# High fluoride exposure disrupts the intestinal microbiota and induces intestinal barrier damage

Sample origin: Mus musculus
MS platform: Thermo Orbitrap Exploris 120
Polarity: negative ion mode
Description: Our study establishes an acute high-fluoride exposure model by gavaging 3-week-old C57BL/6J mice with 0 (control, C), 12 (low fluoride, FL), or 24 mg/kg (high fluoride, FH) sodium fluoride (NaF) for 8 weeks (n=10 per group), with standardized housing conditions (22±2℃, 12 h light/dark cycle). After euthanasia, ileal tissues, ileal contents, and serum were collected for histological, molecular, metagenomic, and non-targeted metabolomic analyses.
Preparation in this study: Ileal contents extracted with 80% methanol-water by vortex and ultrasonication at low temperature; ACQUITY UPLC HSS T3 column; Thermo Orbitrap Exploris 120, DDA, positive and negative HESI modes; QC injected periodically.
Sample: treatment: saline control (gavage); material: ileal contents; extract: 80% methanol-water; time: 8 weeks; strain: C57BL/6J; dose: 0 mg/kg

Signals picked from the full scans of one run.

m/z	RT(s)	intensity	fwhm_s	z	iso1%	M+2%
399.188	201	6.7e5	3	1	23	-
207.043	201	5.2e5	2	-	-	-
75.009	202	1.4e6	3	-	-	-
366.887	202	1.1e6	3	1	16	90
172.991	202	1.0e6	6	1	9	-
137.024	202	8.0e5	3	-	-	-
305.970	202	6.7e5	2	1	15	10
537.963	202	6.2e5	2	1	24	54
274.033	202	5.5e5	2	1	13	-
193.054	202	6.3e5	3	-	-	-
352.103	202	6.0e5	3	1	23	-
372.072	202	5.4e5	3	1	23	-
391.123	202	4.6e5	2	-	-	-
425.102	203	2.0e6	2	1	21	4
275.023	203	1.3e6	3	1	11	6
289.165	203	6.3e5	2	1	14	-
288.000	203	4.9e5	4	1	18	11
347.044	203	4.1e5	3	1	16	-
263.140	203	3.9e5	2	-	-	-
242.996	203	1.7e6	4	1	11	5
201.077	203	4.4e5	2	-	-	-
333.028	204	9.0e5	3	1	15	-
514.156	204	4.7e5	2	1	25	-
188.093	204	2.2e6	2	1	9	-
241.119	204	5.5e5	2	1	11	-
356.182	204	5.6e5	3	1	17	-
230.997	204	8.2e5	4	1	9	-
495.060	205	2.3e6	3	1	23	5
435.129	205	5.8e5	2	1	23	-
203.092	205	5.1e5	2	-	-	-
264.984	205	1.4e6	3	1	9	11
402.134	205	4.9e5	2	1	22	-
315.083	205	4.4e5	2	1	14	-
565.250	205	1.9e6	2	1	29	8
387.165	205	7.5e5	2	-	-	-
243.171	205	7.1e5	3	1	16	-
555.221	205	3.8e5	2	1	27	36
421.136	206	3.0e6	2	1	21	5
258.991	206	7.8e5	4	1	12	-
375.130	206	6.0e5	2	1	21	-
193.050	206	4.5e5	4	1	15	-
259.155	206	1.3e6	2	1	15	-
349.113	206	5.6e5	2	-	-	-
411.106	206	4.9e5	2	1	20	38
539.287	206	1.5e6	2	1	32	7
239.997	206	1.5e6	4	1	11	4
220.061	207	2.3e6	2	1	12	-
271.047	207	2.0e6	2	1	12	-
525.070	207	9.6e5	3	1	26	5
377.123	207	7.8e5	2	1	21	-
359.170	207	5.4e5	2	1	22	-
339.111	207	4.1e5	4	1	19	-
401.156	207	8.0e5	2	1	28	-
261.088	207	6.0e5	6	-	-	-
323.125	207	4.8e5	2	1	19	-
351.068	208	2.0e6	2	1	13	8
485.224	208	1.0e6	2	1	25	-
587.234	208	7.5e5	2	1	32	9
327.108	208	5.4e5	2	1	17	-
327.145	208	4.3e5	2	1	18	-
431.192	208	1.6e6	2	1	22	-
449.108	208	6.2e5	2	1	21	-
553.205	208	4.3e5	2	1	27	37
307.085	208	2.2e6	3	1	14	-
563.234	208	1.6e6	2	1	26	-
425.102	208	1.3e6	3	1	24	-
306.101	208	4.4e5	3	-	-	-
197.808	209	1.0e6	4	-	-	-
404.192	209	8.9e5	2	1	18	-
187.861	209	6.4e5	8	-	-	-
416.058	209	5.2e5	4	1	16	-
199.805	209	4.8e5	4	-	-	-
287.124	209	1.7e6	2	1	12	3
160.842	209	1.2e6	8	-	-	-
253.017	209	9.9e5	3	1	13	5
382.114	209	7.4e5	2	1	22	-
241.119	209	4.2e5	2	-	-	-
162.839	209	1.1e6	8	-	-	-
243.171	209	7.6e5	2	1	11	-
195.811	209	8.0e5	4	-	-	-
593.150	209	5.2e5	3	1	35	-
178.051	210	1.2e6	3	-	-	-
409.059	210	6.0e5	4	1	26	-
259.075	210	5.7e5	2	-	-	-
565.213	210	4.7e5	2	1	27	-
189.858	210	4.5e5	8	-	-	-
415.160	210	1.7e6	2	1	22	-
557.294	210	6.6e5	2	1	25	-
361.140	210	4.3e5	3	-	-	-
241.108	210	8.0e5	2	1	14	-
350.106	210	3.9e5	7	-	-	-
321.146	210	7.4e5	2	1	19	29
253.925	210	6.4e5	4	-	-	-
387.166	210	5.3e5	3	1	32	-
363.158	210	4.7e5	2	1	15	-
309.101	211	1.8e6	6	1	15	8
397.186	211	1.6e6	2	1	23	-
331.176	211	4.7e5	2	1	22	-
381.075	211	2.9e6	3	1	15	-
87.009	211	1.6e6	9	-	-	-
195.066	211	5.6e5	2	-	-	-
365.181	211	5.6e5	2	-	-	-
301.140	211	5.6e5	2	-	-	-
679.261	211	5.0e5	2	1	35	-
228.124	211	4.4e5	2	-	-	-
227.128	211	1.5e6	3	1	12	-
402.005	211	6.7e5	3	1	15	-
404.191	211	5.8e5	2	1	28	-
708.128	212	2.3e6	3	1	36	14
165.019	212	1.9e6	15	1	8	-
447.154	212	6.9e5	2	1	24	-
242.012	212	5.3e5	3	-	-	-
215.536	212	1.3e6	8	2	22	-
370.068	212	5.6e5	3	-	-	-
281.139	212	1.2e6	2	1	19	-
203.092	212	7.9e5	2	-	-	-
517.100	212	6.8e5	3	1	29	-
399.166	212	5.1e5	3	1	21	-
483.096	212	5.0e5	3	1	26	-
810.231	212	4.1e5	1	1	44	-
314.106	213	1.9e6	2	1	17	6
491.121	213	1.8e6	3	1	27	-
75.009	213	1.4e6	14	-	-	-
241.119	213	7.6e5	2	1	13	-
289.038	213	6.0e5	3	-	-	-
243.135	213	4.3e5	4	-	-	-
205.054	213	4.1e5	4	-	-	-
451.080	213	4.0e5	3	1	35	-
279.090	213	1.3e6	4	1	14	-
511.055	213	6.9e5	3	1	25	-
476.080	213	5.2e5	3	1	20	16
158.082	213	4.7e5	3	-	-	-
411.075	213	1.3e6	3	1	24	-
331.118	213	1.1e6	2	1	28	-
277.155	213	5.2e5	2	-	-	-
379.175	214	4.4e5	2	-	-	-
365.080	214	1.7e6	3	1	20	-
664.294	214	1.4e6	2	2	72	-
222.026	214	1.2e6	2	-	-	-
533.129	214	4.4e5	3	1	29	-
336.156	214	4.0e5	2	-	-	-
366.119	214	2.0e6	2	1	19	-
353.153	214	8.6e5	2	1	28	-
157.050	214	5.5e5	3	-	-	-
679.299	214	4.7e5	2	2	65	-
363.108	214	1.2e6	3	1	21	-
230.139	214	6.9e5	2	-	-	-
468.250	214	5.1e5	2	1	31	-
656.297	214	4.2e5	2	2	54	-
435.140	215	1.4e6	2	1	21	-
482.229	215	1.3e6	2	1	30	-
196.007	215	6.5e5	4	-	-	-
472.200	215	1.0e6	2	1	34	31
403.160	215	1.0e6	4	1	15	-
350.181	215	6.8e5	2	1	15	-
299.150	215	4.3e5	2	1	23	-
499.219	215	4.1e5	2	1	32	-
371.098	215	1.4e6	2	1	17	-
323.162	215	9.5e5	2	1	17	24
434.102	215	5.9e5	2	1	20	-
307.139	216	1.0e6	3	1	15	-
323.080	216	5.3e5	3	-	-	-
146.061	216	4.8e5	2	-	-	-
356.182	216	4.2e5	3	-	-	-
401.181	216	6.5e5	2	1	21	-
365.196	216	5.0e5	3	1	26	-
459.129	216	1.9e6	2	1	25	-
421.183	216	7.8e5	2	1	22	-
583.268	216	6.5e5	2	2	62	-
495.105	216	5.3e5	1	1	34	50
247.118	216	1.1e6	2	1	12	-
213.963	216	7.9e5	10	-	-	-
186.113	216	4.8e5	2	-	-	-
306.119	216	4.5e5	2	-	-	-
381.075	217	3.1e6	3	1	18	4
466.234	217	8.0e5	2	1	28	-
277.155	217	7.8e5	2	1	17	-
229.144	217	2.6e6	2	1	13	-
565.119	217	1.3e6	3	1	27	8
217.108	217	8.7e5	3	1	13	-
403.154	217	7.1e5	2	-	-	-
158.082	217	5.5e5	2	-	-	-
593.151	217	4.4e5	3	1	30	-
172.098	218	9.1e5	2	1	12	-
294.098	218	6.9e5	3	-	-	-
415.103	218	2.6e6	2	1	23	4
367.012	218	6.8e5	3	1	18	-
395.080	218	5.5e5	7	-	-	-
335.125	218	9.2e5	2	1	18	-
655.289	218	5.3e5	3	2	79	-
239.092	219	1.5e6	2	1	13	-
674.285	219	1.2e6	2	2	63	-
202.108	219	6.4e5	3	-	-	-
637.308	219	4.7e5	4	-	-	-
225.113	219	2.3e6	2	1	14	-
192.066	219	1.7e6	2	1	13	-
633.293	219	1.4e6	2	2	66	-
230.103	219	1.3e6	2	1	10	-
72.922	219	1.2e6	2	-	-	-
285.170	219	1.2e6	2	1	17	-
651.282	219	1.1e6	2	2	65	-
72.978	219	8.5e5	2	-	-	-
409.059	219	8.2e5	4	1	23	-
609.145	219	6.0e5	2	1	34	-
87.009	219	1.5e6	6	-	-	-
535.109	219	1.2e6	3	1	28	-
467.167	219	8.4e5	2	1	21	-
347.134	219	5.7e5	2	-	-	-
275.103	219	4.4e5	2	-	-	-
237.080	220	1.1e6	8	-	-	-
364.179	220	7.4e5	3	1	20	-
380.174	220	1.3e6	4	1	23	-
317.124	220	1.2e6	2	1	17	-
224.002	220	5.7e5	4	-	-	-
295.129	220	4.7e5	2	-	-	-
666.287	220	4.2e5	2	2	63	-
321.101	220	4.1e5	4	-	-	-
317.160	220	3.9e5	2	-	-	-
307.122	220	1.2e6	3	1	14	-
244.004	220	7.3e5	12	2	24	-
189.858	221	3.9e5	21	-	-	-
641.291	221	1.9e6	2	2	70	-
261.134	221	1.4e6	3	1	14	-
392.138	221	7.9e5	3	-	-	-
172.098	221	2.9e6	2	1	9	-
495.118	221	1.8e6	7	1	24	6
203.002	221	4.6e5	5	-	-	-
253.108	222	2.1e6	3	1	15	-
405.171	222	7.3e5	3	1	15	-
250.108	222	6.3e5	2	1	15	-
307.085	222	6.0e5	4	-	-	-
580.432	222	1.7e6	5	1	38	7
633.294	222	1.3e6	3	2	64	-
197.808	222	1.2e6	4	-	-	-
227.129	222	7.5e5	3	1	11	-
304.103	222	7.4e5	2	-	-	-
349.150	223	1.0e6	2	1	16	-
242.139	223	1.8e6	4	1	12	-
207.070	223	1.2e6	4	1	12	-
206.082	223	1.0e6	2	1	12	-
173.082	224	1.7e6	2	1	11	-
552.266	224	9.2e5	2	2	59	-
399.166	224	4.6e5	2	-	-	-
467.074	224	1.4e6	2	1	23	26
494.093	224	8.3e5	2	1	27	-
570.256	224	8.1e5	2	2	63	-
383.170	224	6.4e5	2	1	21	-
431.098	224	5.5e5	2	1	25	-
293.106	224	5.6e5	3	-	-	-
669.274	224	4.2e5	2	1	35	-
273.134	224	4.1e5	3	-	-	-
383.080	224	3.9e5	3	-	-	-
547.238	225	4.7e5	2	1	36	-
184.098	225	4.5e5	2	-	-	-
163.040	225	2.8e6	2	1	13	-
379.212	225	1.1e6	2	1	25	-
192.066	225	7.1e5	2	-	-	-
243.160	225	6.1e5	2	1	15	-
231.077	225	1.6e6	2	1	13	-
369.112	225	1.2e6	3	1	19	-
389.123	225	7.4e5	3	1	22	-
301.071	225	7.1e5	2	1	18	-
188.010	225	5.6e5	4	-	-	-
695.792	225	4.5e5	2	2	78	-
361.150	225	3.8e5	2	-	-	-
367.085	226	1.9e6	3	1	19	5
75.256	226	6.9e5	3	-	-	-
264.087	226	6.8e5	2	1	16	-
75.312	226	4.4e5	2	-	-	-
393.118	226	3.9e5	2	-	-	-
700.304	226	3.0e6	3	2	70	-
672.287	226	6.2e5	2	2	57	-
693.254	226	4.3e5	3	1	43	-
695.290	226	5.8e5	3	1	61	-
472.254	226	5.2e5	3	1	23	-
626.286	226	4.1e5	2	2	81	-
236.092	226	1.6e6	2	1	13	-
669.304	227	1.9e6	2	2	67	-
578.417	227	1.8e6	3	1	33	-
285.170	227	1.2e6	2	1	17	-
565.119	227	1.1e6	3	1	31	-
692.307	227	2.5e6	3	2	64	-
301.165	227	1.5e6	2	1	16	-
676.336	227	9.6e5	3	-	-	-
621.267	227	6.3e5	3	1	33	-
498.253	227	5.0e5	5	1	38	-
412.154	227	4.5e5	3	-	-	-
365.196	227	4.1e5	3	-	-	-
251.059	227	2.0e6	3	1	10	6
405.158	227	8.8e5	8	1	24	-
400.106	227	3.9e5	4	-	-	-
245.093	228	1.7e6	2	1	15	-
305.106	228	1.6e6	5	1	13	-
662.297	228	1.1e6	3	-	-	-
403.142	228	6.3e5	3	1	22	-
411.074	228	4.0e5	3	1	25	-
427.233	228	3.9e5	14	-	-	-
87.009	228	1.7e6	90	-	-	-
535.108	228	1.2e6	3	1	30	-
568.255	228	7.8e5	3	1	29	-
281.114	228	7.2e5	2	-	-	-
648.299	228	3.9e5	2	2	76	-
242.139	228	2.3e6	2	1	13	-
220.061	228	2.3e6	2	1	11	-
503.266	228	2.1e6	3	1	20	-
423.168	228	7.8e5	16	-	-	-
388.179	228	6.8e5	6	-	-	-
187.861	228	6.0e5	22	-	-	-
256.038	228	5.0e5	2	-	-	-
234.056	228	4.2e5	11	-	-	-
206.082	228	2.5e6	2	1	14	-
336.148	228	1.4e6	3	1	25	-
397.223	228	5.3e5	3	1	32	-
383.127	229	2.3e6	4	1	22	-
351.217	229	1.4e6	2	1	21	-
381.191	229	1.2e6	2	1	25	-
482.286	229	9.9e5	6	-	-	-
662.798	229	7.4e5	3	2	99	-
431.098	229	1.5e6	2	1	25	-
654.298	229	8.4e5	3	2	66	-
243.160	229	5.9e5	2	-	-	-
649.344	229	4.6e5	3	1	49	-
367.212	229	8.5e5	2	1	24	-
674.321	229	5.6e5	4	1	40	-
532.282	229	1.0e6	6	-	-	-
218.082	229	5.1e5	2	-	-	-
165.055	230	2.7e6	2	1	12	-
289.165	230	8.3e5	2	1	25	-
259.118	230	7.0e5	3	-	-	-
359.207	230	7.0e5	11	1	22	-
380.174	230	2.1e6	4	1	22	-
545.259	230	1.2e6	2	2	75	-
327.087	230	1.1e6	2	1	15	-
466.291	230	8.3e5	3	1	31	-
287.149	231	1.3e6	2	1	13	-
248.092	231	7.5e5	3	1	27	-
193.050	231	4.7e5	2	-	-	-
473.322	231	1.9e6	3	1	30	-
385.143	231	1.1e6	3	1	26	-
591.261	231	5.7e5	2	2	53	-
648.299	231	4.2e5	3	-	-	-
607.129	231	1.4e6	3	1	29	-
740.279	231	8.6e5	2	2	96	-
171.066	231	4.7e5	3	-	-	-
245.093	231	1.0e6	2	-	-	-
544.339	231	8.6e5	2	1	26	-
530.257	231	5.7e5	6	-	-	-
712.079	231	5.5e5	3	1	47	16
409.106	231	4.2e5	3	-	-	-
581.270	232	2.6e6	3	2	62	-
195.810	232	1.5e6	6	-	-	-
381.100	232	1.0e6	4	-	-	-
507.259	232	1.9e6	2	1	28	-
197.808	232	1.5e6	7	-	-	-
199.805	232	8.4e5	7	-	-	-
275.186	232	4.0e5	2	-	-	-
231.123	232	1.8e6	2	1	13	-
350.005	232	7.5e5	9	-	-	-
275.103	232	6.3e5	2	-	-	-
400.994	232	4.2e5	4	-	-	-
241.108	233	3.0e6	2	1	12	-
335.023	233	1.8e6	5	1	20	-
513.234	233	1.4e6	3	1	23	-
343.139	233	1.2e6	2	1	19	-
564.437	233	6.7e5	2	1	34	-
379.212	233	6.7e5	3	1	26	-
315.123	233	2.3e6	2	1	22	-
488.159	233	7.5e5	2	1	20	-
348.148	233	5.7e5	3	-	-	-
269.045	233	5.4e5	2	-	-	-
897.394	233	4.1e5	4	-	-	-
373.186	233	2.2e6	2	1	22	-
419.192	233	1.3e6	2	1	22	-
943.489	233	4.5e5	2	1	49	-
403.142	233	4.1e5	4	-	-	-
614.383	233	8.9e5	2	1	42	-
337.038	233	4.9e5	5	-	-	-
399.167	233	4.1e5	2	-	-	-
365.012	234	1.1e6	4	-	-	-
345.228	234	1.1e6	3	1	19	-
494.243	234	4.1e5	3	2	50	-
473.257	234	2.3e6	3	1	28	-
283.060	234	6.4e5	5	-	-	-
484.273	234	4.1e5	4	-	-	-
599.357	234	9.9e5	4	1	40	32
347.207	234	9.2e5	3	1	20	-
304.614	234	6.7e5	16	-	-	-
868.441	234	5.4e5	3	1	49	24
426.170	234	4.5e5	2	-	-	-
609.386	235	2.3e6	5	1	42	9
469.265	235	1.6e6	2	1	32	-
570.403	235	1.5e6	4	1	35	36
670.312	235	1.1e6	3	2	72	-
660.341	235	8.6e5	3	1	44	-
239.128	235	6.7e5	2	1	14	-
608.202	235	3.9e5	3	-	-	-
243.077	235	2.9e6	2	1	15	-
374.163	235	4.1e5	3	1	40	-
647.311	235	6.8e5	2	2	78	-
206.082	235	4.8e5	2	-	-	-
